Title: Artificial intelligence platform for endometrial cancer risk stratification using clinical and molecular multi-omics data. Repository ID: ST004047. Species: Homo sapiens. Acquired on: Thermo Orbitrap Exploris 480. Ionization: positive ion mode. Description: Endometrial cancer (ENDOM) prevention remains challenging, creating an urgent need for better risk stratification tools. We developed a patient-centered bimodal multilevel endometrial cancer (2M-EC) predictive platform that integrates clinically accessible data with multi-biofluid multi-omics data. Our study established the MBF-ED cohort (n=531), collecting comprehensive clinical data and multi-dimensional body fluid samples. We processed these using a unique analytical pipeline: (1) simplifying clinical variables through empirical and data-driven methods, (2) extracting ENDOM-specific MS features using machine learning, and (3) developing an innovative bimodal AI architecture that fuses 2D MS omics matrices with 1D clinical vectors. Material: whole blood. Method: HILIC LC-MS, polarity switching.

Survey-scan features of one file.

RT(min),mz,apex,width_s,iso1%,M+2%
3.62,568.339,1.0e8,5,31,-
3.62,570.355,2.2e7,6,35,-
3.62,496.301,2.1e7,7,-,-
3.62,989.656,7.7e6,5,-,-
3.63,544.339,3.6e8,5,31,-
3.63,1019.702,9.6e7,6,57,17
3.63,316.248,4.2e7,9,-,-
3.63,548.371,1.9e7,5,30,-
3.63,502.293,1.0e7,5,-,-
3.64,524.371,1.2e9,5,31,6
3.64,546.355,9.7e7,5,28,-
3.64,1047.733,3.0e7,3,50,19
3.64,506.360,1.5e7,5,35,-
3.64,1067.702,1.4e7,4,75,47
3.64,1065.685,1.4e7,5,56,-
3.65,522.355,8.4e8,5,31,-
3.65,1045.717,3.7e7,3,60,-
3.65,482.325,2.5e7,6,-,-
3.65,188.071,1.2e7,5,-,-
3.65,247.144,8.8e6,3,-,-
3.65,562.327,6.8e6,4,-,-
3.66,510.355,5.2e7,5,26,6
3.66,1043.702,4.3e7,3,62,-
3.66,314.233,3.6e7,9,-,-
3.66,1041.685,3.4e7,8,53,-
3.66,542.323,2.8e7,5,32,-
3.67,520.339,1.2e9,5,30,-
3.67,502.328,1.3e7,5,34,-
3.67,504.345,8.2e6,5,37,-
3.69,104.107,1.5e7,12,-,-
3.71,1015.672,1.3e8,5,56,-
3.71,478.329,4.4e7,5,28,-
3.72,496.339,3.6e9,6,27,5
3.72,991.672,2.8e8,5,52,17
3.72,110.187,1.1e7,5,-,-
3.72,510.392,7.5e6,6,25,-
3.72,503.296,7.4e6,5,-,-
3.73,526.293,1.6e7,5,32,-
3.73,989.656,1.2e7,5,56,-
3.73,1013.655,9.5e6,5,53,-
3.74,518.322,7.2e7,11,28,-
3.74,508.376,4.0e7,5,29,-
3.75,494.324,1.0e8,5,27,-
3.75,502.293,2.2e7,5,-,-
3.75,963.640,7.3e6,4,62,-
3.76,482.325,5.1e7,5,24,5
3.76,534.295,2.8e7,11,31,10
3.76,312.217,8.4e6,5,21,-
3.76,459.248,6.6e6,13,34,-
3.77,482.360,1.2e8,5,28,5
3.77,468.308,8.9e7,5,26,4
3.77,478.293,4.9e7,5,26,-
3.77,480.309,1.5e7,5,26,-
3.78,490.290,7.1e6,5,28,-
3.78,504.342,7.0e6,4,27,-
3.78,337.274,6.9e6,5,27,-
3.81,454.293,1.6e7,5,23,-
3.82,310.201,6.3e7,7,19,2
3.82,386.290,6.6e6,7,23,-
3.83,288.217,9.2e7,7,17,2
3.84,432.311,9.9e6,6,28,5
3.85,414.300,4.7e7,6,32,5
3.86,472.303,7.1e6,5,31,-
3.88,540.366,1.3e7,9,27,7
3.89,137.046,2.1e7,13,6,-
3.93,246.124,8.3e6,5,14,-
3.94,758.569,7.0e6,27,-,-
3.96,286.201,2.0e8,7,17,2
3.98,512.334,5.9e7,8,27,6
3.98,534.317,8.1e6,9,27,-
4.00,138.055,1.2e7,8,8,-
4.04,130.050,9.8e6,3,6,-
4.05,287.100,4.0e7,6,14,2
4.05,265.119,2.9e7,6,14,-
4.05,303.074,1.5e7,6,15,6
4.08,130.050,9.7e6,3,-,-
4.11,332.243,2.4e7,5,19,3
4.13,260.186,5.0e7,5,15,1
4.15,146.027,8.4e6,6,5,4
4.21,585.271,2.0e7,6,36,9
4.27,665.245,1.4e7,7,38,10
4.27,687.227,9.0e6,7,37,10
4.31,280.155,2.1e7,5,16,2
4.37,319.165,7.6e6,5,18,2
4.39,583.255,3.2e7,5,36,-
4.39,478.197,1.2e7,7,29,6
4.39,605.237,7.3e6,5,36,8
4.39,500.179,6.6e6,7,28,-
4.41,246.170,5.6e7,7,13,1
4.43,304.212,3.8e7,5,16,2
4.51,104.107,2.1e8,10,6,-
4.60,103.054,1.6e7,3,9,-
4.61,118.065,8.8e6,3,12,15
4.62,120.081,1.8e8,7,10,-
4.62,166.086,1.4e8,6,11,-
4.63,205.097,5.9e7,6,12,1
4.63,249.061,7.4e6,9,14,-
4.65,188.070,2.9e8,6,12,1
4.65,146.060,3.0e7,6,10,-
4.65,170.060,1.0e7,5,14,-
4.65,196.108,9.3e6,6,9,-
4.65,144.081,8.3e6,6,10,-
4.66,159.092,7.2e6,6,-,-
4.68,86.097,3.2e7,2,-,-
4.71,232.155,6.0e7,7,12,1
4.73,86.096,1.3e8,4,7,-
4.74,132.102,1.2e8,7,7,-
4.80,127.050,2.1e7,5,5,-
4.81,118.086,7.5e6,5,-,-
4.85,130.086,2.2e7,7,7,-
4.85,84.081,1.3e7,5,6,-
4.87,144.102,3.0e7,7,8,-
4.90,118.086,3.4e8,9,0,1
4.90,235.165,3.1e7,6,12,1
4.90,257.147,1.9e7,10,11,1
4.91,119.090,2.1e7,8,2,-
4.92,86.096,8.6e7,5,5,-
4.92,132.102,5.5e7,7,-,-
4.94,221.186,1.2e7,9,12,-
4.94,156.042,1.1e7,12,6,-
4.95,140.068,1.7e7,10,7,-
5.00,104.107,2.2e8,15,0,-
5.01,105.110,1.4e7,15,2,-
5.06,150.058,1.8e7,7,6,5
5.06,133.032,1.1e7,7,6,4
5.09,218.139,5.6e7,7,11,1
5.12,156.077,7.6e6,15,8,-
5.14,71.060,6.5e6,4,-,-
5.18,138.055,7.1e6,8,8,-
5.20,282.120,9.2e6,5,11,-
5.22,71.060,1.2e7,8,5,-
5.25,269.161,1.2e7,5,13,-
5.27,188.071,1.2e7,7,13,-
5.27,328.139,1.2e7,5,18,3
5.27,224.113,8.1e6,7,9,-
5.27,119.016,7.9e6,6,5,4
5.28,126.022,9.2e7,7,3,4
5.28,72.081,1.3e7,2,-,-
5.28,585.271,1.1e7,4,37,7
5.28,367.150,8.3e6,5,23,-
5.30,119.049,1.4e7,2,11,-
5.30,198.087,1.3e7,7,10,-
5.30,160.097,1.2e7,7,7,-
5.30,773.077,8.1e6,11,22,33
5.31,123.044,2.6e7,8,9,-
5.31,91.054,9.3e6,5,-,-
5.32,118.086,1.0e8,7,6,-
5.32,165.055,6.6e7,8,10,-
5.32,147.044,1.5e7,8,-,-
5.32,183.085,1.2e7,8,-,-
5.32,73.084,6.8e6,5,-,-
5.35,182.081,1.1e8,8,-,-
5.35,136.076,5.5e7,8,9,-
5.35,104.071,1.0e7,4,-,-
5.37,72.081,1.1e8,6,-,-
5.38,261.088,1.3e7,5,7,4
5.38,277.062,6.5e6,5,8,9
5.40,203.053,2.1e7,6,6,1
5.41,104.071,1.5e7,5,5,-
5.42,229.155,9.5e7,6,12,1
5.42,316.137,3.0e7,5,14,2
5.42,294.155,1.2e7,5,13,2
5.43,211.069,1.7e7,5,7,-
5.43,276.144,7.6e6,5,14,-
5.44,241.155,1.3e7,7,14,-
5.44,85.028,7.3e6,3,-,-
5.45,197.053,8.4e7,4,7,1
5.45,213.027,1.0e7,5,7,8
5.45,226.080,7.3e6,3,-,-
5.47,130.086,9.9e6,4,7,-
5.49,204.123,1.1e9,8,11,1
5.49,85.029,4.9e7,8,5,-
5.49,145.050,2.0e7,8,6,-
5.49,184.072,1.6e7,7,8,-
5.51,116.071,1.5e8,2,-,-
5.53,407.239,8.5e6,5,20,-
5.57,116.070,2.6e8,7,6,-
5.57,70.065,6.5e7,7,8,-
5.64,70.065,4.1e7,4,-,-
5.65,124.087,4.3e7,2,13,-
5.67,124.087,7.9e7,7,7,-
5.67,168.077,3.1e7,8,8,-
5.67,95.061,1.2e7,8,7,-
5.74,162.112,2.6e7,6,8,1
5.76,248.150,2.3e7,5,12,1
5.78,230.096,7.8e6,3,8,4
5.78,268.052,7.1e6,3,9,9
5.79,76.076,6.5e6,2,-,-
5.81,94.930,1.5e7,4,-,-
5.82,76.076,1.7e7,3,4,-
5.85,94.930,2.4e7,3,-,-
5.92,314.788,7.1e6,15,3,-
5.93,283.063,7.8e6,6,10,10
6.02,608.718,9.3e6,10,-,-
6.02,706.695,6.7e6,11,33,74
6.03,804.672,1.1e7,9,39,80
6.04,176.875,2.8e8,31,1,22
6.04,94.930,3.9e7,34,-,-
6.04,568.783,1.4e7,18,13,52
6.04,470.806,1.2e7,19,9,43
